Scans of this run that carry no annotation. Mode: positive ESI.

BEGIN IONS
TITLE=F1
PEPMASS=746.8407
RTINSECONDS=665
693.3453 52
709.3801 999
710.3837 331
711.3807 119
END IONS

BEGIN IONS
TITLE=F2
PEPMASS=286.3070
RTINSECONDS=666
157.9840 58
159.0941 79
187.0051 58
216.8892 55
229.1566 66
233.0959 71
235.2093 58
284.2931 106
284.3334 76
286.3092 999
END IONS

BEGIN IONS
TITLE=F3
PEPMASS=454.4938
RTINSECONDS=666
184.8857 113
199.0927 84
226.2505 166
254.2806 102
320.8643 130
386.1865 100
413.2813 89
436.4829 93
452.5187 888
454.4971 999
END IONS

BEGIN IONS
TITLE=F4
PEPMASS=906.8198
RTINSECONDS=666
158.9639 236
159.9663 159
226.9504 999
430.9107 161
503.2364 150
537.2593 208
565.2407 150
634.8696 261
702.8715 195
903.5985 169
END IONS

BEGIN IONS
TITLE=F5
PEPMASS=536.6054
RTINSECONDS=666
132.9920 99
282.3160 157
284.2941 168
284.3282 164
295.1520 109
318.7898 117
453.7939 115
492.5432 126
534.3347 111
536.6075 999
END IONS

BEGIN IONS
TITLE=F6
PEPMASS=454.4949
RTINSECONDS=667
226.2488 138
245.0961 62
252.8781 62
319.9083 68
320.8595 73
436.4753 86
452.2475 76
452.3038 96
452.5186 999
454.4964 790
END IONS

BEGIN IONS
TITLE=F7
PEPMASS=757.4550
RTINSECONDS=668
226.9515 217
245.1585 78
301.2103 77
494.5583 151
522.4706 74
696.3513 118
712.3820 999
713.3805 503
714.3856 212
754.7758 86
END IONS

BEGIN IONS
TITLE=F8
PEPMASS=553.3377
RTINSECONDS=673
385.1427 59
441.2134 88
497.2783 999
498.2838 428
499.2882 130
550.5740 49
550.6237 157
551.3478 138
551.4352 56
551.6296 66
END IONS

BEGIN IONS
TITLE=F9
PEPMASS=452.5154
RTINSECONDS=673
128.9562 59
253.1150 66
254.2825 101
404.3924 85
409.1544 67
436.4868 79
450.4116 130
450.5056 62
450.7506 61
452.5161 999
END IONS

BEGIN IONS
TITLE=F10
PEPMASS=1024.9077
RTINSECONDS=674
226.9531 186
362.9156 142
430.9075 81
489.2670 81
494.5657 999
495.5697 418
496.5764 84
598.2609 83
981.4435 96
1024.9069 97
END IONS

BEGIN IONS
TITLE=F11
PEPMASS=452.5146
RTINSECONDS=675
198.2342 47
230.2437 51
320.2643 54
322.2547 86
371.1569 48
379.1824 52
413.2596 65
437.0523 64
450.4082 100
452.5162 999
END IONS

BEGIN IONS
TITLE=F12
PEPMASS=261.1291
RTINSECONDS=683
117.0757 50
180.9425 67
213.0057 63
243.8796 50
259.1122 46
259.2755 79
261.1293 999
END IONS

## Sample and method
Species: Cyanobacteria
Instrument: maXis
Preparation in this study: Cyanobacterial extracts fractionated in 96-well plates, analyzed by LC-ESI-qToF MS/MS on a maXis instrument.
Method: LC-ESI-qToF MS/MS, maXis
Title: Cyanobacteria
